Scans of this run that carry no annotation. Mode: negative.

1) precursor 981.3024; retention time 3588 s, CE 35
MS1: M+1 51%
435.2236 1
563.2322 4
580.2469 3
587.0880 1
597.5363 6
605.3106 1
655.6086 3
671.8536 3
676.4391 3
681.4508 1
695.4054 2
711.7160 1
735.3190 6
784.3905 6
795.5612 2
801.5807 2
835.3866 2
872.7145 1
877.8147 7
894.3792 4
918.5254 3
936.5386 10
937.4037 100
945.4204 6
958.3276 7
961.3907 1
963.4767 2

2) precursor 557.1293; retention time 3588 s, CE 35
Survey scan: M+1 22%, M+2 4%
349.0754 1
350.2014 2
472.1995 3
514.0966 100
535.5684 4
536.3230 1
539.6233 1
540.2928 1

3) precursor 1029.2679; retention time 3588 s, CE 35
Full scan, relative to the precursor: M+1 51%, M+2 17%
484.3382 2
545.1491 1
546.2697 5
723.5325 4
733.3190 2
750.5792 3
918.6461 2
942.8600 2
944.5610 3
968.4681 2
985.4596 81
986.3921 100
1007.8779 3
1009.5616 3
1012.4893 4

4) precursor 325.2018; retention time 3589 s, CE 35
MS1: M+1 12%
123.0627 5
151.1203 6
153.0329 5
162.9284 4
171.1232 90
181.1322 5
183.1056 12
185.1812 19
197.1136 7
201.1340 70
209.0745 14
211.1100 14
219.1169 4
221.1154 6
229.2693 9
235.0872 59
237.2174 25
239.1261 7
249.2025 10
255.2227 21
267.3373 5
271.3422 9
279.0876 7
281.2118 7
288.6824 5
289.2860 63
307.3444 100
310.0513 11

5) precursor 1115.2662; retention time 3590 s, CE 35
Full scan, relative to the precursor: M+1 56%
863.1998 1
985.1829 2
1027.1757 100
1027.8466 1
1029.2065 9
1071.0242 32
1096.6335 4
1097.4688 2

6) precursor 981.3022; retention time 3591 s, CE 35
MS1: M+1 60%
437.2121 3
461.2245 2
545.5619 1
587.4951 3
617.0107 2
631.1535 2
673.4633 2
709.1089 4
713.5206 4
725.7556 1
731.3528 7
746.1359 4
781.9874 3
841.3414 1
859.5052 2
863.4304 2
882.2576 2
885.8152 1
894.3176 2
909.5250 3
929.4948 1
934.7396 5
937.3225 100
958.5432 9
962.4695 3
963.5549 6

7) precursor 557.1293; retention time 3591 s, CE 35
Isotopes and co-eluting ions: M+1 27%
162.9671 1
289.3094 1
463.3938 1
470.3205 2
471.2266 1
472.3123 2
496.3008 1
511.7482 1
513.4655 24
514.1500 100
527.7166 1
535.6608 7
539.0158 2

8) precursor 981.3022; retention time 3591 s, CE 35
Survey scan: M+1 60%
306.0175 7
373.4339 4
499.1362 2
523.3737 6
547.0454 2
564.4184 3
598.1024 3
637.3455 5
655.4333 8
718.1676 2
726.5605 3
806.5946 10
859.3719 5
896.2310 4
937.6602 37
938.4352 100
944.8416 3
964.0457 9

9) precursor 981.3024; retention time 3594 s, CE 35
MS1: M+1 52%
291.0899 4
462.2852 5
478.1659 8
524.8833 5
543.2255 11
545.1892 5
603.2715 3
665.3495 6
673.2881 3
725.2751 5
727.2313 2
730.6304 5
760.2994 3
771.6315 2
786.1154 11
799.9015 4
817.9261 3
863.9867 6
893.0959 7
918.4320 5
919.4237 7
933.4192 5
935.4755 5
936.7719 24
937.5028 100
958.7954 4
961.1008 4
962.3804 2

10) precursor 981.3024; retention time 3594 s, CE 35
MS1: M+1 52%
403.1181 2
529.5239 4
593.2567 7
612.1094 2
617.2340 6
637.4346 2
656.5901 2
662.4098 3
801.3330 1
827.8112 2
836.5273 2
870.2474 4
913.8981 4
919.5466 2
936.6318 1
938.2642 100
949.9307 2
964.8608 11

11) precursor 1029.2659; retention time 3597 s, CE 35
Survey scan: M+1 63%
367.1449 1
433.2484 2
647.3727 2
821.4716 2
865.6350 1
931.1925 4
967.3783 1
985.2632 100
996.9797 7
1011.3435 2

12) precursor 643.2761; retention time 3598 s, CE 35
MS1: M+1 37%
488.3225 1
520.2820 7
567.3430 14
611.2930 100

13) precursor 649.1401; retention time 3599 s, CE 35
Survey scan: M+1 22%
311.2629 1
404.1900 2
423.4158 2
440.2784 2
462.1774 2
481.9401 3
482.7463 3
484.0764 2
491.1902 2
492.6630 2
527.2603 6
547.1556 1
554.1703 2
565.5814 4
572.3144 5
573.4784 3
575.3723 2
587.2621 3
598.5017 2
603.2933 3
605.1558 100
606.4737 3
611.3760 2
613.2261 3
617.4656 2
619.3079 4
630.2670 14
631.2985 15

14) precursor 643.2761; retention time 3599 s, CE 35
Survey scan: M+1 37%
488.3329 1
520.3018 7
521.2755 5
567.3687 13
568.3752 12
611.3312 100
612.3150 87

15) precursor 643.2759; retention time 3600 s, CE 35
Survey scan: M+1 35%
488.2975 1
520.2545 7
567.3626 14
611.2974 100

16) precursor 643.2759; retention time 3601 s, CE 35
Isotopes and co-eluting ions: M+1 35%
489.3153 1
520.2791 7
521.4276 6
567.3642 11
568.3847 15
611.3408 90
612.3109 100

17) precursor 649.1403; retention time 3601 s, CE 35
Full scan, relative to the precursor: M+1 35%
200.9592 3
312.0353 2
313.3030 3
365.2200 2
373.0598 3
425.1642 4
467.3923 3
482.3416 3
501.6035 4
517.4545 3
522.1417 4
525.3712 5
527.0261 9
527.6719 3
533.8477 5
542.6375 3
553.5549 7
575.1035 4
593.1660 3
598.5992 3
604.3730 9
605.3050 100
611.3019 9
613.3414 9
616.2133 4
630.9486 31
631.6525 14
633.9557 3

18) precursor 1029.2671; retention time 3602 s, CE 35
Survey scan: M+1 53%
291.1468 2
713.4453 1
721.4361 1
726.4465 1
728.7278 1
853.6260 1
861.1735 1
943.4818 4
985.2594 100

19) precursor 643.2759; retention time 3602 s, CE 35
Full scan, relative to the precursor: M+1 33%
488.3057 1
520.2809 5
567.3521 15
611.2910 100

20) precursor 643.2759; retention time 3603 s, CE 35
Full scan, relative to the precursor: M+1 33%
520.2993 6
521.3088 5
567.3980 12
568.3668 11
611.3311 100
612.3198 81

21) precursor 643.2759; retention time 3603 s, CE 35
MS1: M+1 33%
489.4120 1
520.3777 2
521.3486 5
522.3560 5
567.3314 1
568.3632 11
569.3860 12
612.2807 96
613.3333 100

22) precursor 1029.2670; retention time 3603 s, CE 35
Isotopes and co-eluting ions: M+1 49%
399.7384 2
617.3446 2
659.7714 1
696.6306 1
768.6311 1
889.4766 1
943.3262 6
944.5814 1
967.6278 2
985.3572 100
1011.7590 4

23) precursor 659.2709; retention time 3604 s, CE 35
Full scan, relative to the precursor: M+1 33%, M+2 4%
190.0961 3
272.7399 1
303.0521 1
315.2455 2
355.1509 25
406.4879 1
458.1501 1
464.3527 2
477.4738 1
490.3810 1
492.1622 7
504.3011 6
520.2935 1
523.3963 15
524.3589 21
536.3027 71
539.3871 3
565.5489 2
583.2723 6
587.3396 2
596.9064 1
597.6050 2
609.2111 3
615.1539 8
616.2073 1
627.3250 100
641.4322 16

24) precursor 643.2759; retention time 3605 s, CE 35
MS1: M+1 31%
490.0963 2
521.3752 3
522.3386 4
567.4721 1
568.3692 3
569.4235 13
611.3098 3
612.4300 27
613.3341 100

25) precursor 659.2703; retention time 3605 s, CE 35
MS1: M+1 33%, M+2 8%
355.1786 18
403.3096 1
406.4033 2
450.3652 2
456.2254 2
479.3687 2
482.3589 2
492.5026 6
504.4344 5
523.1636 15
524.2612 24
536.2784 29
543.1810 1
583.3992 9
584.3710 2
597.3453 4
609.2233 5
615.2839 9
627.3677 100
637.2460 1
641.4274 17

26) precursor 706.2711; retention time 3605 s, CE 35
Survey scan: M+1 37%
285.1566 4
393.3767 4
479.1201 7
484.3978 8
506.3175 5
552.2455 10
583.1244 10
584.4489 16
588.5392 13
589.2476 12
609.2556 4
611.5909 7
620.2043 18
625.1279 4
627.6001 11
630.5096 6
638.7702 7
643.3178 100
644.1354 10
649.2410 4
653.2506 4
659.4722 8
660.2828 5
661.3050 12
673.4361 4
674.6863 9
687.5959 8
688.4050 5

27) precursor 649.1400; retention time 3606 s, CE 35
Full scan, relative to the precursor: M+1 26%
233.1530 17
253.7911 21
272.1271 17
341.2382 16
351.2939 22
366.3657 16
373.2453 28
452.1445 25
477.0706 22
484.0532 15
487.4393 32
500.3542 13
526.1574 12
527.1740 45
528.2425 100
529.9495 21
544.6177 23
556.4141 21
578.2584 41
587.1422 28
590.5349 29
606.2122 73
607.6248 12
612.5023 21
618.4952 20
630.9196 20
631.5602 70
632.2153 21

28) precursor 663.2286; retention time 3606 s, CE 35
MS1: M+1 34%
274.0683 5
299.3359 10
323.1875 11
343.0667 5
355.3542 16
364.2880 8
456.1865 15
463.1895 25
464.1755 17
464.9102 12
489.3930 7
505.2906 5
516.3433 8
527.3527 9
574.0529 15
575.6129 6
587.2846 7
615.6028 6
616.6014 16
617.4509 13
619.3121 100
621.5745 30
627.1664 8
629.3996 6
631.3659 89
635.5698 7
644.8698 15
645.5388 6

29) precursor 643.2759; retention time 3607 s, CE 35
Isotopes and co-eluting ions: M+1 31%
520.3714 1
521.3364 6
522.2683 4
567.3207 2
568.3748 10
569.4509 13
612.2806 80
613.3250 100

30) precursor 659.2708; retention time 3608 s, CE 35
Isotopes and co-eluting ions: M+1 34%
258.3199 2
301.2371 2
355.2822 20
389.2788 2
406.4617 4
441.2680 1
458.1181 1
470.3126 2
491.2323 2
492.1764 8
504.5078 7
511.2151 1
519.5717 2
523.1750 13
524.3378 19
536.3095 25
557.1547 2
561.3719 5
566.5591 2
569.5377 1
583.2414 6
587.3322 3
597.1897 2
603.3021 1
615.2521 5
616.9975 3
627.2921 100
641.3843 16

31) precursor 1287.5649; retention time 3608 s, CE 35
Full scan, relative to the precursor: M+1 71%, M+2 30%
671.2993 34
816.9783 100
996.2412 82
1109.5153 89
1255.5150 85
1269.4019 22

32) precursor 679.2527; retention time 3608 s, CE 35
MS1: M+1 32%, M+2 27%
259.2139 28
299.2018 62
300.2716 13
309.1810 10
335.3514 32
413.1102 10
438.6655 7
454.3403 10
464.4225 77
479.1207 23
491.2996 29
503.4278 14
532.9912 71
533.9875 52
548.6998 31
573.4704 53
574.3596 49
603.4349 10
605.0070 15
607.3994 16
632.6172 14
635.3045 100
636.2084 42
647.4653 6
650.6118 26
660.6989 97
661.3466 32

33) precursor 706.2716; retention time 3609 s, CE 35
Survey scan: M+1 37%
226.9211 6
328.1072 3
367.0984 3
453.0571 7
458.3293 6
483.9924 4
503.2062 4
522.2156 5
538.6501 8
552.1465 4
553.3807 5
583.2669 12
584.1449 27
587.6027 3
609.8878 3
614.0008 10
619.7440 20
620.4466 11
628.6682 9
630.1816 14
634.6058 8
643.3194 100
650.3619 5
657.3010 11
662.3842 21
674.2320 17
684.7225 26
688.6823 27

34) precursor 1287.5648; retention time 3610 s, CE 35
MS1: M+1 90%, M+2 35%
386.3180 85
722.9758 100
1069.6885 82

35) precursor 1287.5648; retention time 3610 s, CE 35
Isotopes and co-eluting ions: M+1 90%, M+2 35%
661.0555 19
724.6036 100
1228.6365 52
1256.1736 43

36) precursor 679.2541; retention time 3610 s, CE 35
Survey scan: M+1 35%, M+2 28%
283.9248 24
290.2458 24
292.3017 36
297.2252 11
338.9542 7
456.3647 47
491.3481 15
503.7288 21
531.1099 41
533.4702 33
543.4880 25
547.4664 38
551.4261 74
576.2048 7
586.6556 19
587.3969 33
593.5552 20
601.2997 27
605.1479 71
617.4968 9
633.0810 24
635.4493 100
637.7446 20
643.0092 14
662.1355 12
664.6542 16

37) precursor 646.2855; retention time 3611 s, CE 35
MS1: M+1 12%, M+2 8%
491.3584 1
521.4187 1
522.2491 4
523.3779 4
568.5361 4
569.3965 5
570.4637 12
611.4188 2
612.5522 11
613.4830 52
614.3492 100

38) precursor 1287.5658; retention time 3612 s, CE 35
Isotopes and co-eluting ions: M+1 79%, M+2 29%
594.5148 100
777.0908 43
1261.5771 18

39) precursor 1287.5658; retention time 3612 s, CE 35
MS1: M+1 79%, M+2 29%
778.2071 12
994.3347 96
1044.7390 100
1112.8325 92
1269.7346 62
1270.8965 80
1273.7981 35

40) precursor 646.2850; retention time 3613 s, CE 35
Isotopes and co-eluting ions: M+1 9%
521.2896 1
522.3287 4
523.2842 4
568.5138 3
569.5654 5
570.4171 11
612.2275 8
613.3251 30
614.3087 100

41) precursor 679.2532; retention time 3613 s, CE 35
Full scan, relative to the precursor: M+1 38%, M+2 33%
285.3193 12
290.9977 11
491.3011 28
497.3992 45
503.6099 100
513.4750 43
528.3758 8
533.4388 57
589.6111 9
593.6534 42
623.1965 50
633.4769 83
635.7774 32
637.3787 16
645.1545 24
647.5919 65
649.6235 17
659.9319 15
661.4017 31

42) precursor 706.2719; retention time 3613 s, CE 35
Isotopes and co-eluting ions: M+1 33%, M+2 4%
319.2880 20
321.2604 13
353.1830 13
454.9031 13
462.1213 20
476.3456 10
508.2950 19
530.6936 19
562.2773 17
566.3160 12
569.3080 12
584.5139 14
585.1810 19
590.3756 16
606.1472 17
620.9431 18
631.0897 15
644.3875 89
663.1860 87
671.2713 36
675.2425 68
676.9034 13
680.2497 9
684.8955 15
686.2359 51
687.4055 13
689.2997 100
703.4208 15

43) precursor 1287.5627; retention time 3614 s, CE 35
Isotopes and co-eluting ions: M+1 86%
795.2843 49
1112.2797 15
1141.7314 100
1256.5969 31

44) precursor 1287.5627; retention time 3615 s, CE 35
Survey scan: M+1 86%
891.1267 78
916.4259 54
1213.4410 19
1229.9055 58
1257.7727 100
1271.0364 97

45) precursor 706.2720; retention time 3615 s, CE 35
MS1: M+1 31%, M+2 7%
322.9861 11
355.1787 13
372.2498 11
399.3475 15
415.0759 15
419.2164 16
421.0762 7
434.2824 7
460.1439 7
492.2488 13
557.1472 9
563.6860 11
572.2020 7
584.5057 38
585.3466 63
587.3129 28
613.2961 24
621.2928 14
643.3139 9
644.2282 43
646.2424 20
657.1437 19
661.5646 73
663.3669 86
665.6454 27
675.2589 21
687.8690 26
689.3859 100

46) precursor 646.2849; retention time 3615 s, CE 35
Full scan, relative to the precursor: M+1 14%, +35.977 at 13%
490.2995 1
491.3428 1
522.2800 2
523.2588 5
568.4493 3
569.4290 3
570.4975 12
612.2940 5
613.4423 18
614.3495 100

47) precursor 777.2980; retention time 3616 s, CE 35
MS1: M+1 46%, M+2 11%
369.2615 16
374.1708 11
387.1647 8
425.2225 24
485.4106 15
495.4642 9
557.6191 8
569.3766 11
587.3270 13
589.3624 11
605.3050 19
614.1753 13
632.3698 12
637.5423 9
656.4371 8
659.3282 21
675.3058 8
678.6152 10
711.1181 13
730.6164 11
731.6199 36
733.2320 100
740.5109 12
745.2245 11
755.2391 22
758.9932 26
759.8690 9
762.3738 28

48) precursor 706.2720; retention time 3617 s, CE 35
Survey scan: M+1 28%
272.0795 13
303.2366 10
359.7091 14
365.1167 13
433.1988 15
508.3961 18
511.0859 10
523.3162 11
534.0110 10
551.8134 15
553.5864 11
584.4046 36
585.3210 65
607.1500 13
621.2670 19
622.7318 13
631.3766 10
634.5015 16
641.5887 18
644.1523 91
645.3019 26
649.2571 23
657.2219 52
663.3809 100
673.3298 49
675.1875 78
688.9831 72
689.6459 70

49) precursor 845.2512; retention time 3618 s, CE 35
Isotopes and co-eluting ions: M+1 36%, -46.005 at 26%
241.2470 15
305.0258 17
308.2187 14
348.2903 18
449.5015 12
514.5195 18
521.2874 10
546.5023 9
563.2648 17
578.3084 20
635.1512 10
641.3424 17
643.7537 16
664.5593 27
668.6877 22
681.3131 13
693.4866 15
702.2326 11
708.4329 26
709.2286 14
737.1313 25
755.5250 19
784.6896 13
799.8160 32
800.4567 58
801.1075 100
801.7375 19
826.6295 24

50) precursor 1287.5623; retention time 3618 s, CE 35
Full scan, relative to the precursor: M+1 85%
592.1161 100
849.5920 37
1035.7437 57
1113.4213 15
1197.7441 54
1229.3685 44
1243.5430 27
1270.4137 55

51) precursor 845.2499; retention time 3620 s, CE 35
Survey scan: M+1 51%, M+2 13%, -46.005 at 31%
271.0232 7
306.2162 7
367.2516 12
439.4854 6
469.5117 8
514.4829 12
517.4481 7
551.4439 9
587.3817 5
601.2466 12
606.2242 16
633.2150 9
643.4338 13
659.2916 6
663.6541 9
669.4474 7
683.4373 10
741.7852 10
748.5859 10
759.1888 18
767.2408 5
782.5925 5
785.2113 10
799.3533 16
800.4470 100
801.3820 65
826.2980 11
827.3151 28

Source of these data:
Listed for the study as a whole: Petroselinum crispum, blank sample
MS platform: LTQ-FT (Thermo Fisher Scientific)
Sample: organism: Petroselinum crispum; treatment: cultivation shelf grown; tissue: shoot; cultivar: Paramount
Title: LC-MS analysis of parsley
